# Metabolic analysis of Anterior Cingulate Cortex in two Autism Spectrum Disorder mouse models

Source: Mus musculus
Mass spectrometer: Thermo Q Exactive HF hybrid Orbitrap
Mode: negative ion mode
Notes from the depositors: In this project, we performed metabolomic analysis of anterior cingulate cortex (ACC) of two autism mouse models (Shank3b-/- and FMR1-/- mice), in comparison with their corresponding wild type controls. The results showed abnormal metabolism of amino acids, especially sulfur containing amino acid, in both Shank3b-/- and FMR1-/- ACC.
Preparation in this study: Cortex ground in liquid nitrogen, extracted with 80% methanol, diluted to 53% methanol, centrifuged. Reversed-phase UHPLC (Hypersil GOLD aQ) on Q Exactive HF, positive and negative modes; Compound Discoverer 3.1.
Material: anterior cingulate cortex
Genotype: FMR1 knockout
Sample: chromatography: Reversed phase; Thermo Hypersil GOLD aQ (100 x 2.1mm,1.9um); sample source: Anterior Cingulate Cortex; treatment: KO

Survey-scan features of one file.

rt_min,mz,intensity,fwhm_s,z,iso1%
2.30,377.1235,3.2e5,6,-,-
2.30,441.9973,2.3e5,8,-,-
2.30,113.9266,2.1e5,59,-,-
2.30,483.0103,2.0e5,7,-,-
2.30,248.0238,1.6e5,7,-,-
2.30,283.1643,1.3e5,6,-,-
2.30,379.1195,1.3e5,5,-,-
2.30,364.1057,1.1e5,5,-,-
2.30,485.0061,1.1e5,6,-,-
2.31,378.1212,7.6e5,5,-,-
2.31,246.0287,4.1e5,8,-,-
2.31,440.9995,1.8e5,8,-,-
2.31,303.9436,1.1e5,6,-,-
2.31,247.0264,7.2e5,7,1,6
2.31,280.2370,1.4e5,567,-,-
2.31,389.0509,1.3e5,8,-,-
2.31,482.0124,1.0e5,8,-,-
2.31,354.0767,1.0e5,4,-,-
2.32,265.0370,1.3e5,8,-,-
2.32,131.0851,9.6e4,7,-,-
2.32,100.9339,3.5e5,58,-,-
2.32,116.9314,2.2e5,3,-,-
2.33,116.9511,2.4e5,5,-,-
2.33,484.0081,1.5e5,7,-,-
2.33,288.0771,1.1e5,7,-,-
2.33,130.1148,5.4e5,5,-,-
2.34,116.9215,5.3e5,9,-,-
2.34,292.0343,1.6e5,7,-,-
2.34,130.0616,4.2e5,6,1,7
2.35,116.9067,2.6e5,4,-,-
2.35,176.9507,2.2e5,312,-,-
2.36,234.9877,1.4e5,56,-,-
2.36,235.9922,1.0e5,89,-,-
2.37,237.9731,2.2e5,371,-,-
2.37,130.0630,1.2e5,3,-,-
2.39,236.0427,2.4e5,5,-,-
2.39,235.0443,1.6e5,8,-,-
2.39,203.0236,1.2e5,387,-,-
2.39,235.9057,2.1e5,4,-,-
2.39,229.0392,1.8e5,8,-,-
2.39,116.9240,1.4e5,5,-,-
2.39,234.9621,1.2e5,145,-,-
2.40,204.9427,1.8e5,76,-,-
2.41,235.9083,2.8e5,10,-,-
2.41,116.9054,2.2e5,5,-,-
2.41,234.9115,1.7e5,7,-,-
2.44,116.9067,2.2e5,3,-,-
2.44,235.9120,1.9e5,1,-,-
2.44,234.9145,1.3e5,3,-,-
2.44,175.9630,1.2e5,358,-,-
2.45,411.9366,4.2e5,304,-,-
2.46,235.9853,2.0e5,39,-,-
2.46,190.9864,1.7e5,398,-,-
2.46,442.0535,1.5e5,13,-,-
2.46,238.9693,8.7e5,488,-,-
2.46,116.9315,1.7e5,4,-,-
2.47,245.9842,1.7e5,304,-,-
2.47,354.9123,9.6e4,60,-,-
2.47,167.9300,1.1e5,235,-,-
2.48,357.9049,1.1e5,71,-,-
2.49,234.9082,1.3e5,5,-,-
2.49,238.9760,9.3e4,80,-,-
2.50,169.9092,1.0e5,160,-,-
2.51,217.0036,7.3e5,317,-,-
2.51,368.9279,5.5e5,290,-,-
2.52,221.9586,9.7e5,317,1,6
2.52,201.0259,7.9e5,453,-,-
2.52,356.9077,2.5e5,230,-,-
2.52,355.9101,2.6e5,221,-,-
2.53,410.9388,2.7e5,297,-,-
2.53,237.9781,1.9e5,65,-,-
2.53,176.9708,1.8e5,294,-,-
2.54,271.9410,9.3e5,326,-,-
2.54,412.9341,3.2e5,299,-,-
2.54,447.9036,2.4e5,232,-,-
2.54,318.0295,9.6e4,10,-,-
2.56,174.9551,5.7e5,298,-,-
2.56,211.9198,4.1e5,325,-,-
2.56,372.9194,1.6e5,268,-,-
2.56,202.0266,1.0e5,90,-,-
2.61,235.9053,2.0e5,4,-,-
2.61,116.9313,2.0e5,2,-,-
2.62,116.9515,1.9e5,2,-,-
2.63,166.0514,2.2e5,14,-,-
2.63,234.9127,1.8e5,13,-,-
2.65,116.9505,1.7e5,4,-,-
2.66,253.2180,1.2e5,634,-,-
2.66,116.9061,2.1e5,7,-,-
2.66,236.0354,1.7e5,5,-,-
2.66,116.9318,1.7e5,3,-,-
2.67,448.9013,2.6e5,223,-,-
2.67,476.0943,3.7e5,15,1,17
2.67,446.9056,1.1e5,199,-,-
2.67,234.9082,1.5e5,1,-,-
2.67,235.0378,1.3e5,2,-,-
2.69,116.9517,2.0e5,1,-,-
2.69,235.9119,1.8e5,2,-,-
2.69,449.8992,1.3e5,221,-,-
2.70,236.0427,2.0e5,2,-,-
2.70,235.0446,1.2e5,2,-,-
2.71,116.9526,2.0e5,2,-,-
2.73,236.0365,2.3e5,4,-,-
2.75,236.0433,1.8e5,2,-,-
2.76,116.9312,1.7e5,4,-,-
2.77,116.9069,1.7e5,2,-,-
2.77,234.9129,1.5e5,2,-,-
2.77,235.0443,1.4e5,2,-,-
2.78,116.9525,1.9e5,2,-,-
2.79,116.9507,1.5e5,2,-,-
2.80,236.0370,2.8e5,3,-,-
2.81,235.9089,2.8e5,14,-,-
2.81,234.9118,1.7e5,9,-,-
2.84,235.0440,1.6e5,3,-,-
2.84,235.0383,1.5e5,4,-,-
2.87,236.0411,2.7e5,3,-,-
2.87,116.9518,2.0e5,2,-,-
2.87,235.0422,1.7e5,3,-,-
2.88,235.9047,1.4e5,2,-,-
2.90,116.9526,1.7e5,3,-,-
2.92,116.9067,1.9e5,4,-,-
2.93,535.0854,1.0e5,11,2,36
2.94,116.9230,2.7e5,2,-,-
2.96,234.9148,1.3e5,2,-,-
2.99,235.9559,9.5e4,43,-,-
3.00,116.9073,1.8e5,5,-,-
3.01,235.9122,1.9e5,4,-,-
3.02,118.9331,1.5e5,455,-,-
3.02,267.1475,1.4e5,1,-,-
3.02,235.0449,1.3e5,6,-,-
3.03,266.9943,3.2e5,3,1,9
3.03,235.9075,2.6e5,6,-,-
3.03,116.9056,2.5e5,5,-,-
3.03,234.9100,1.7e5,6,-,-
3.04,116.9222,3.3e5,1,-,-
3.04,116.9511,2.5e5,8,-,-
3.04,266.9990,2.8e5,3,1,10
3.04,267.1571,2.7e5,4,-,-
3.04,235.9117,2.2e5,3,-,-
3.04,269.2126,1.0e5,483,-,-
3.05,267.1519,3.4e5,5,1,9
3.05,235.0407,1.6e5,3,-,-
3.06,116.9310,2.6e5,3,-,-
3.06,235.9873,2.0e5,10,-,-
3.08,235.9088,2.6e5,11,-,-
3.08,267.0606,1.5e5,3,-,-
3.09,116.9063,2.5e5,5,-,-
3.09,234.9118,1.6e5,13,-,-
3.11,236.0377,2.6e5,5,-,-
3.11,235.0393,1.6e5,7,-,-
3.12,116.9308,2.5e5,14,-,-
3.12,235.9116,2.1e5,2,-,-
3.13,287.9950,3.4e5,292,-,-
3.13,266.9989,2.9e5,3,-,-
3.13,234.9148,1.1e5,3,-,-
3.14,112.0520,4.8e5,66,-,-
3.14,235.9879,2.0e5,7,-,-
3.16,192.9118,1.3e5,28,-,-
3.16,196.9028,1.2e5,31,-,-
3.17,267.0606,2.6e5,3,-,-
3.18,267.1565,3.7e5,3,-,-
3.18,236.0423,2.3e5,5,-,-
3.19,114.9345,8.0e5,668,-,-
3.19,268.0711,3.4e5,2,-,-
3.19,430.0185,1.8e5,20,-,-
3.20,500.9519,1.4e5,21,-,-
3.21,269.0790,5.3e5,20,-,-
3.21,349.0772,4.7e5,22,-,-
3.21,366.9993,3.4e5,18,1,22
3.21,411.0066,1.5e5,19,-,-
3.21,303.0508,9.6e4,13,-,-
3.22,535.1554,6.0e5,13,1,24
3.22,384.0129,6.9e5,21,-,-
3.22,116.9069,2.5e5,2,-,-
3.22,116.9329,1.9e5,21,-,-
3.22,330.0699,1.4e5,12,-,-
3.22,499.9543,1.3e5,22,-,-
3.22,501.9497,1.2e5,20,-,-
3.22,445.0318,5.8e5,21,-,-
3.22,385.0106,1.9e5,19,-,-
3.22,429.0208,1.5e5,21,-,-
3.23,365.0511,9.5e4,20,-,-
3.23,383.0151,3.0e5,20,-,-
3.23,592.0736,1.7e5,15,1,40
3.24,135.0317,4.6e5,22,-,-
3.24,116.9337,1.4e5,17,-,-
3.24,176.8958,9.6e4,25,-,-
3.25,116.9051,2.4e5,3,-,-
3.25,392.9960,1.9e5,19,-,-
3.25,267.1594,1.1e5,2,-,-
3.25,267.0473,9.9e4,5,-,-
3.25,235.9054,1.9e5,4,-,-
3.25,267.0957,1.4e5,16,-,-
3.25,234.9079,1.2e5,4,-,-
3.26,235.9879,1.7e5,2,-,-
3.26,116.9516,2.6e5,6,-,-
3.26,446.0355,1.3e5,21,-,-
3.27,235.0402,1.6e5,4,-,-
3.28,235.9117,2.2e5,2,-,-
3.29,195.9062,3.7e5,33,-,-
3.30,158.8936,2.3e5,257,-,-
3.30,267.0607,1.1e5,1,-,-
3.31,236.0433,1.3e5,1,-,-
3.32,234.9113,1.5e5,3,-,-
3.32,116.9062,2.4e5,3,-,-
3.32,267.1488,2.3e5,7,-,-
3.34,266.9987,2.1e5,2,-,-
3.34,116.9072,1.9e5,2,-,-
3.34,235.9122,1.6e5,3,-,-
3.34,116.9529,2.1e5,7,-,-
3.38,116.9056,2.2e5,8,-,-
3.39,116.9346,1.2e5,2,-,-
3.41,116.9075,1.5e5,3,-,-
3.41,234.9149,1.1e5,5,-,-
3.41,235.9082,2.5e5,8,1,13
3.41,234.9105,1.6e5,5,-,-
3.42,236.0391,2.5e5,8,-,-
3.42,235.9125,1.7e5,2,-,-
3.42,121.0299,7.0e5,7,-,-
3.47,235.9081,2.6e5,6,-,-
3.47,234.9107,1.6e5,6,-,-
3.48,236.0428,2.0e5,3,-,-
3.48,116.9526,2.0e5,2,-,-
3.48,235.0445,1.3e5,2,-,-
3.48,134.0477,2.2e5,21,-,-
3.49,399.0239,1.2e5,21,-,-
3.52,116.9065,2.1e5,4,-,-
3.52,116.9508,1.9e5,3,-,-
3.53,121.0299,6.9e5,5,-,-
3.53,236.0389,2.5e5,5,-,-
3.53,235.0407,1.5e5,5,-,-
3.54,235.9119,1.9e5,3,-,-
3.54,234.9136,1.6e5,1,-,-
3.55,365.1361,2.9e5,13,-,-
3.55,235.9052,1.8e5,2,-,-
3.55,234.9078,1.1e5,2,-,-
3.56,116.9316,1.5e5,2,-,-
3.57,236.0428,1.9e5,2,-,-
3.57,235.0445,1.3e5,2,-,-
3.57,234.9119,1.5e5,15,-,-
3.57,234.9879,1.3e5,26,-,-
3.57,259.1305,1.9e5,9,-,-
3.59,236.0365,2.2e5,2,-,-
3.59,116.9508,1.6e5,1,-,-
3.59,234.9898,1.3e5,25,-,-
3.59,235.0395,1.5e5,3,-,-
3.61,229.9305,2.2e5,245,-,-
3.62,285.8885,1.9e5,277,-,-
3.63,116.9065,1.9e5,3,-,-
3.64,121.0299,6.8e5,6,-,-
3.64,235.0441,1.5e5,4,-,-
3.65,116.9066,1.9e5,4,-,-
3.66,235.9058,2.0e5,2,-,-
3.66,234.9085,1.3e5,2,-,-
3.68,236.0392,2.5e5,5,-,-
3.68,235.9132,1.5e5,2,-,-
3.69,235.0414,1.5e5,5,-,-
3.70,116.9511,1.9e5,2,-,-
3.76,236.0424,2.0e5,1,-,-
3.76,116.9528,1.6e5,2,-,-
3.76,235.0444,1.2e5,2,-,-
3.80,236.0426,2.0e5,2,-,-
3.80,235.0444,1.2e5,3,-,-
3.80,116.9523,2.0e5,2,-,-
3.81,116.9215,2.3e5,4,-,-
3.82,235.9061,2.3e5,3,-,-
3.82,234.9086,1.4e5,8,-,-
3.83,236.0380,2.5e5,3,-,-
3.84,235.0400,1.5e5,2,-,-
3.86,116.9055,2.0e5,7,-,-
3.86,236.0434,1.6e5,2,-,-
3.88,112.0521,4.5e5,26,-,-
3.88,116.9527,1.8e5,4,-,-
3.89,236.0394,2.5e5,4,-,-
3.91,235.0411,1.5e5,4,-,-
3.92,235.9124,1.9e5,3,-,-
3.92,116.9074,1.6e5,3,-,-
3.92,234.9148,1.2e5,4,-,-
3.93,116.9513,2.1e5,4,-,-
3.94,116.9310,1.8e5,1,-,-
3.95,160.8932,4.2e5,259,-,-
3.95,116.9224,2.5e5,2,-,-
3.96,235.9073,2.4e5,4,-,-
3.96,234.9098,1.5e5,4,-,-
3.97,116.9055,2.1e5,4,-,-
3.98,187.0980,2.1e5,9,-,-
3.99,236.0401,2.5e5,2,-,-
3.99,236.0429,1.9e5,4,-,-
3.99,235.0446,1.2e5,4,-,-
4.00,116.9527,1.9e5,3,-,-
4.00,121.0299,8.6e5,8,-,-
4.00,116.9068,2.1e5,2,-,-
4.00,234.9131,1.4e5,1,-,-
4.01,116.9319,1.6e5,5,-,-
4.02,236.0368,1.9e5,1,-,-
4.03,121.0299,9.5e5,2,-,-
4.04,116.9512,2.3e5,4,-,-
4.04,235.0411,1.5e5,2,-,-
4.04,116.9227,2.6e5,1,-,-
4.05,121.0299,9.9e5,3,-,-
4.06,162.8939,6.0e5,262,-,-
4.06,235.0386,1.3e5,4,-,-
4.06,235.9059,2.1e5,2,-,-
4.08,236.0426,1.9e5,1,-,-
4.08,116.9528,1.7e5,1,-,-
4.08,116.9066,2.1e5,1,-,-
4.09,164.8959,2.4e5,255,-,-
4.10,116.9509,2.0e5,2,-,-
4.10,235.0389,1.4e5,2,-,-
4.11,161.8945,2.4e5,256,-,-
4.13,116.9071,1.8e5,3,-,-
4.14,236.0418,2.5e5,4,-,-
4.14,235.9124,1.7e5,2,-,-
4.14,235.0435,1.6e5,4,-,-
4.17,116.9057,2.1e5,4,-,-
4.19,116.9310,1.8e5,3,-,-
4.19,116.9524,2.1e5,7,-,-
4.19,235.9121,1.8e5,2,-,-
4.21,159.8943,3.9e5,257,-,-
4.23,116.9523,2.0e5,3,-,-
4.24,122.0252,3.9e5,398,-,-
4.24,121.0299,7.4e5,4,-,-
4.24,116.9067,2.0e5,2,-,-
4.25,121.0299,7.1e5,8,-,-
4.27,116.9238,2.1e5,9,-,-
4.28,116.9511,2.0e5,5,-,-
4.30,116.9052,1.8e5,3,-,-
4.30,234.9087,1.3e5,3,-,-
4.33,116.9311,1.9e5,4,-,-
4.33,235.0387,1.4e5,5,-,-
4.36,116.9516,2.0e5,4,-,-
4.37,235.9063,2.1e5,4,-,-
4.37,234.9089,1.4e5,3,-,-
4.38,235.9128,1.6e5,4,-,-
4.38,234.9154,9.4e4,5,-,-
4.38,116.9069,1.7e5,1,-,-
4.41,116.9523,1.9e5,2,-,-
4.41,154.9478,9.5e4,308,-,-
4.42,121.0299,6.7e5,4,-,-
4.43,235.9098,2.5e5,10,-,-
4.43,116.9057,2.0e5,3,-,-
4.43,234.9121,1.6e5,15,-,-
4.44,116.9507,1.8e5,4,-,-
4.45,236.0363,2.2e5,4,-,-
4.46,235.0382,1.3e5,3,-,-
4.47,116.9323,1.8e5,4,1,15
4.49,116.9523,1.9e5,4,-,-
4.49,235.0425,1.5e5,7,-,-
4.49,235.9048,1.4e5,2,-,-
4.52,116.9051,1.7e5,1,-,-
4.54,116.9320,2.0e5,4,-,-
4.57,236.0361,2.0e5,4,-,-
4.57,235.0379,1.2e5,3,-,-
4.59,236.0433,1.7e5,2,-,-
4.59,235.0449,1.1e5,1,-,-
4.60,235.9124,1.9e5,4,-,-
4.63,121.0299,6.9e5,26,-,-
4.63,156.8953,3.5e5,259,-,-
4.63,235.9076,2.5e5,8,-,-
4.63,190.0548,1.3e5,12,-,-
4.64,235.0389,1.5e5,3,-,-
4.65,116.9054,2.2e5,4,-,-
4.65,234.9092,1.4e5,6,-,-
4.69,342.0296,1.8e5,13,-,-
4.69,164.0330,1.3e5,7,-,-
4.70,327.0165,1.4e5,12,-,-
4.71,236.0388,2.5e5,9,-,-
4.71,164.0640,1.0e5,5,-,-
4.72,116.9513,2.6e5,4,-,-
4.72,165.0755,1.1e6,13,-,-
4.72,240.9091,2.4e5,96,-,-
4.73,316.8909,2.3e5,21,-,-
4.73,147.0456,4.3e5,12,1,10
4.74,340.0344,5.8e5,13,-,-
4.74,218.8528,1.4e5,30,-,-
4.74,118.9246,7.1e5,7,-,-
4.74,281.0107,1.6e5,13,-,-
4.74,116.9215,3.3e5,3,-,-
4.74,116.9068,2.4e5,3,-,-
4.74,280.0131,1.9e5,13,-,-
4.74,116.9502,1.6e5,1,-,-
4.74,236.0353,1.5e5,2,-,-
4.76,162.9315,5.2e5,174,-,-
4.76,214.8600,2.1e5,125,-,-
4.77,235.0376,1.2e5,5,-,-
4.77,246.0753,1.6e5,13,-,-
4.81,116.9250,1.0e5,7,-,-
4.83,116.9519,2.5e5,9,-,-
4.83,116.9048,1.4e5,3,-,-
4.84,236.0410,2.5e5,12,-,-
4.86,116.9526,2.2e5,5,-,-
4.87,235.9097,2.5e5,11,-,-
4.87,234.9126,1.6e5,13,-,-
4.89,410.8282,1.2e5,183,-,-
4.90,236.0361,2.0e5,3,-,-
4.90,235.0379,1.3e5,3,-,-
4.91,116.9228,2.8e5,2,-,-
4.91,409.8303,1.3e5,174,-,-
4.92,116.9511,2.2e5,3,-,-
4.93,116.9322,1.9e5,5,-,-
4.93,235.9043,1.1e5,1,-,-
